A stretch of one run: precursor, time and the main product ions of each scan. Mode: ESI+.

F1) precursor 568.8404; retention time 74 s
186.1279 7 / 213.0914 11 / 226.1235 43 / 227.1190 5 / 230.1186 100 / 231.1158 13 / 243.1417 6 / 266.1505 7 / 284.1252 15 / 294.1815 9 / 325.1847 6 / 337.1591 8 / 339.2056 41 / 340.2020 15 / 353.1880 7 / 356.2187 6 / 357.2170 7 / 369.2066 9 / 391.2227 5 / 397.2108 16 / 422.2476 6 / 423.2273 5 / 440.2512 10 / 468.2472 63 / 469.2515 16 / 470.2569 5 / 553.3428 6 / 554.3267 5

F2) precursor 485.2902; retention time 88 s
213.1621 8 / 227.1539 8 / 243.1734 8 / 319.2441 32 / 320.2578 7 / 337.2534 62 / 338.2611 18 / 412.2857 100 / 413.2750 33 / 424.2476 9 / 430.2963 15 / 450.2344 7 / 458.2622 6 / 468.2372 12 / 470.2819 29

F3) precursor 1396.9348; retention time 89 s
337.2551 10 / 412.2862 70 / 413.2878 21 / 430.2967 55 / 431.2984 14 / 448.3061 26 / 449.3093 9 / 466.3180 100 / 467.3200 25 / 468.3207 4 / 931.6262 26 / 932.6302 13 / 933.6327 4

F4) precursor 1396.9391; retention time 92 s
337.2555 8 / 412.2869 74 / 413.2879 20 / 430.2968 53 / 431.2985 16 / 448.3069 28 / 449.3087 8 / 466.3179 100 / 467.3206 24 / 468.3221 3 / 931.6273 24 / 932.6323 12 / 933.6295 4

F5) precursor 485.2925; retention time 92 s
209.1355 5 / 227.1538 10 / 229.1568 7 / 241.1969 6 / 293.2268 5 / 295.2355 6 / 319.2440 19 / 320.2453 5 / 337.2555 42 / 338.2566 18 / 406.2460 5 / 412.2847 100 / 413.2780 30 / 414.2804 8 / 430.2950 13 / 431.2810 5 / 440.2355 5 / 442.2546 7 / 450.2291 6 / 458.2501 4 / 468.2385 12 / 470.2875 29

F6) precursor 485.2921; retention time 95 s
319.2429 17 / 337.2569 51 / 412.2833 100 / 413.2779 58 / 424.2553 22 / 430.2861 19 / 470.2878 37

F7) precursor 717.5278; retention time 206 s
265.2600 6 / 311.2568 6 / 549.4875 5 / 575.5001 100 / 576.5027 36 / 577.5063 16

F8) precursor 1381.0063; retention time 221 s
549.4865 100 / 550.4880 37 / 551.5015 9 / 690.5053 26 / 691.5083 9

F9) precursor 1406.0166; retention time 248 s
164.0129 4 / 280.2662 3 / 549.4855 92 / 550.4892 37 / 551.4930 9 / 571.4697 5 / 572.4749 4 / 575.5004 100 / 576.5049 36 / 577.5120 10 / 669.4454 6 / 670.4538 4 / 690.5065 27 / 691.5119 11 / 692.5247 4 / 712.4860 46 / 713.4897 26 / 714.4945 9 / 716.5198 28 / 717.5217 10 / 718.5273 4

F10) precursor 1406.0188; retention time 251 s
280.2664 3 / 549.4861 93 / 550.4896 37 / 551.4939 8 / 571.4698 4 / 572.4744 4 / 575.5009 100 / 576.5024 40 / 577.5111 8 / 578.5198 3 / 669.4454 8 / 690.5026 28 / 691.5071 11 / 712.4862 35 / 713.4888 18 / 714.4941 5 / 716.5217 31 / 717.5275 11 / 718.5281 5

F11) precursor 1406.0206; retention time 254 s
280.2639 4 / 549.4869 100 / 550.4903 39 / 551.4987 8 / 552.5004 3 / 571.4645 6 / 575.5024 83 / 576.5068 25 / 577.5112 10 / 669.4440 4 / 690.5039 26 / 691.5066 10 / 692.5040 3 / 712.4858 26 / 713.4931 12 / 714.4932 5 / 716.5247 26 / 717.5202 16

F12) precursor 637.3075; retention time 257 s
239.0480 8 / 295.1122 5 / 337.0228 44 / 338.0290 5 / 393.0847 25 / 394.0865 8 / 469.1140 7 / 525.1774 26 / 526.1845 5 / 581.2429 100 / 582.2456 44 / 583.2519 13 / 637.3046 32

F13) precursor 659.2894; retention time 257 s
523.4711 7 / 657.3945 11 / 659.2842 100

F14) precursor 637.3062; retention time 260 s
337.0260 34 / 338.0273 6 / 393.0867 27 / 394.0919 5 / 469.1155 9 / 525.1793 22 / 526.1876 10 / 581.2420 100 / 582.2455 37 / 583.2546 5 / 637.3050 27

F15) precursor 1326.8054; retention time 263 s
549.4857 100 / 550.4915 42 / 551.4922 8 / 690.5051 23 / 691.5042 9

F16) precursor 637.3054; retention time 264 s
239.0481 3 / 337.0258 41 / 338.0280 4 / 393.0858 34 / 394.0886 6 / 469.1161 8 / 525.1784 29 / 526.1846 9 / 581.2424 100 / 582.2460 28 / 583.2518 6 / 637.3057 26

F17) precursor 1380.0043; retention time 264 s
549.4866 100 / 550.4886 39 / 551.4929 8 / 690.5050 27 / 691.5063 12

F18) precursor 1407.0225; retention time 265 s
549.4870 100 / 550.4907 35 / 551.4967 12 / 575.5027 96 / 576.5060 34 / 577.5125 13 / 690.5068 25 / 691.5090 12 / 712.4870 17 / 713.4925 11 / 716.5234 23 / 717.5270 10 / 718.5332 4

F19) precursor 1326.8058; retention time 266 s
549.4860 100 / 550.4902 32 / 551.4952 8 / 690.5060 20 / 691.5065 8

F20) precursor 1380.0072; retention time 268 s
549.4868 100 / 550.4895 42 / 551.4951 8 / 690.5067 26 / 691.5086 12 / 692.5128 3

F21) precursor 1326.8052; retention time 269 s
549.4861 100 / 550.4889 34 / 551.4913 6 / 690.5057 18 / 691.5069 10

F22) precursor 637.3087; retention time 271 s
337.0259 40 / 338.0285 6 / 393.0851 32 / 394.0902 4 / 469.1160 7 / 525.1786 27 / 526.1834 7 / 581.2422 100 / 582.2441 29 / 583.2465 5 / 637.3034 27

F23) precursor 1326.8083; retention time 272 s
549.4850 100 / 550.4888 44 / 551.4948 9 / 690.5042 17 / 691.5061 8

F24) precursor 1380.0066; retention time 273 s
549.4859 100 / 550.4888 33 / 551.4949 8 / 690.5044 27 / 691.5069 11 / 692.5094 3

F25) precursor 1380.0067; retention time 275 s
549.4866 100 / 550.4901 34 / 551.4938 8 / 690.5053 24 / 691.5089 10 / 692.5114 3

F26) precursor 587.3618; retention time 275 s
311.2884 5 / 421.2517 6 / 587.3578 100

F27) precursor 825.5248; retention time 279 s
311.2973 10 / 825.5183 100

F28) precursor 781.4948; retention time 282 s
311.2967 5 / 312.3008 2 / 781.4944 100

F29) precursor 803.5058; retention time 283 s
311.3004 7 / 803.5057 100

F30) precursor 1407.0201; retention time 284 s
549.4868 100 / 550.4910 39 / 551.4918 9 / 575.5023 100 / 576.5059 38 / 577.5126 11 / 669.4425 3 / 690.5070 24 / 691.5089 14 / 692.5148 4 / 712.4904 18 / 713.4943 10 / 714.4922 4 / 716.5228 28 / 717.5240 13 / 718.5300 5

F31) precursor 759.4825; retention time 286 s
184.0759 5 / 311.3011 7 / 759.4798 100

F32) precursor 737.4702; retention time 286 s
311.2974 8 / 312.3064 3 / 478.2241 2 / 564.4990 3 / 575.5030 8 / 576.4974 3 / 597.4822 9 / 598.4924 3 / 695.4612 7 / 696.4659 4 / 734.4678 7 / 735.4708 4 / 737.4658 100

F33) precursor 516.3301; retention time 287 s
248.1326 10 / 266.1432 13 / 344.1894 4 / 404.2036 11 / 456.3096 16 / 457.3135 4 / 516.3262 100

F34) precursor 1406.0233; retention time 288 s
280.2661 4 / 549.4864 100 / 550.4899 39 / 551.4943 7 / 571.4717 3 / 575.5018 94 / 576.5047 42 / 577.5162 12 / 669.4481 4 / 690.5057 26 / 691.5109 11 / 712.4877 26 / 713.4913 15 / 714.4915 4 / 716.5216 33 / 717.5268 14 / 718.5292 4

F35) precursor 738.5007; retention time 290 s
164.0100 19 / 563.4977 22 / 575.5016 56 / 576.5112 22 / 597.4849 100 / 598.4901 39 / 599.4887 23 / 615.4921 18 / 695.4579 87 / 696.4630 33 / 697.4742 23 / 734.4728 19 / 735.4693 35 / 736.4728 26

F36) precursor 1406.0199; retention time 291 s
280.2659 3 / 549.4857 100 / 550.4889 38 / 551.4976 8 / 575.5016 95 / 576.5054 41 / 577.5092 16 / 578.5219 3 / 669.4470 4 / 690.5049 24 / 691.5100 12 / 712.4861 20 / 713.4885 10 / 714.4933 4 / 716.5225 29 / 717.5261 13 / 718.5251 4

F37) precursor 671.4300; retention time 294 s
311.2977 5 / 671.4266 100

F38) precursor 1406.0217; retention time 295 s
280.2674 3 / 549.4850 100 / 550.4898 40 / 551.4959 10 / 571.4665 3 / 575.5012 89 / 576.5056 37 / 577.5109 15 / 578.5182 4 / 669.4493 3 / 690.5062 25 / 691.5067 9 / 692.5099 4 / 712.4895 17 / 713.4881 11 / 716.5193 29 / 717.5255 12 / 718.5350 4

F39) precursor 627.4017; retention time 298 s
627.3992 100 / 627.9011 71

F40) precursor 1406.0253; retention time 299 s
549.4874 100 / 550.4905 38 / 551.4918 9 / 575.5009 95 / 576.5057 33 / 577.5131 14 / 578.5182 3 / 690.5078 21 / 691.5110 11 / 692.5097 4 / 712.4883 19 / 713.4908 8 / 714.4988 4 / 716.5214 28 / 717.5271 10 / 718.5287 6

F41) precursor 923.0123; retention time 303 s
565.9587 12 / 677.9753 28 / 789.9913 49 / 923.0143 100

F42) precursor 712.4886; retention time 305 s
164.0141 3 / 280.2659 4 / 549.4840 12 / 550.4913 6 / 571.4667 13 / 572.4737 4 / 575.5010 100 / 576.5058 17 / 669.4459 10 / 670.4478 5 / 712.4848 11

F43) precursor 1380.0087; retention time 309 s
549.4857 100 / 550.4896 37 / 551.4962 8 / 690.5060 25 / 691.5081 11

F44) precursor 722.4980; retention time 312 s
278.1157 5 / 313.2730 13 / 314.2775 4 / 334.1436 7 / 352.1527 12 / 467.3729 10 / 492.3991 8 / 547.4683 100 / 548.4736 37 / 549.4860 27 / 550.4912 9 / 551.4931 8 / 563.4616 10 / 564.4706 7 / 575.5033 8 / 576.5012 11 / 577.5148 31 / 578.5186 53 / 579.5287 16 / 581.4797 13 / 590.3731 6 / 719.4870 8

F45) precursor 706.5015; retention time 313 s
278.2529 4 / 547.4697 100 / 548.4738 38 / 549.4781 6 / 563.5013 12 / 564.5046 4 / 703.4677 3 / 704.4626 3

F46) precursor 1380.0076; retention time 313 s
549.4857 100 / 550.4902 37 / 551.4941 9 / 690.5060 28 / 691.5076 14 / 692.5121 3

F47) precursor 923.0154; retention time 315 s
545.9565 9 / 565.9737 16 / 566.9619 8 / 677.9735 39 / 789.9927 30 / 923.0123 100

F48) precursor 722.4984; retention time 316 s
180.1404 4 / 239.2387 3 / 278.1207 7 / 278.2497 6 / 296.1314 3 / 313.2760 12 / 334.1385 3 / 352.1528 13 / 353.1586 4 / 467.3726 16 / 468.3771 6 / 481.3888 3 / 547.4706 100 / 548.4727 53 / 549.4807 15 / 550.4802 4 / 563.4626 15 / 564.4711 8 / 575.5073 5 / 576.5031 10 / 577.5160 21 / 578.5187 31 / 579.5248 11 / 581.4734 10 / 582.4789 4 / 590.3804 4 / 719.4818 3

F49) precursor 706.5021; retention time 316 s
278.2511 4 / 309.2435 3 / 313.2747 4 / 547.4701 100 / 548.4730 45 / 549.4769 8 / 563.4957 10 / 564.5087 4 / 703.4831 3

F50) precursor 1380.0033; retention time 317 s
549.4864 100 / 550.4913 36 / 551.4965 10 / 552.5010 3 / 690.5051 25 / 691.5101 13 / 692.5092 3

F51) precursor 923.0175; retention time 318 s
677.9756 33 / 789.9954 44 / 923.0143 100

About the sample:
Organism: Pseudomonas fluorescens
Mass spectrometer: Bruker micrOTOF II
Sample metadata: setting: wheat rhizosphere; method: Bruker micrOTOF II LC-MS/MS
Data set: Large Pseudomonas UK Collection
Keywords: proteomics
Repository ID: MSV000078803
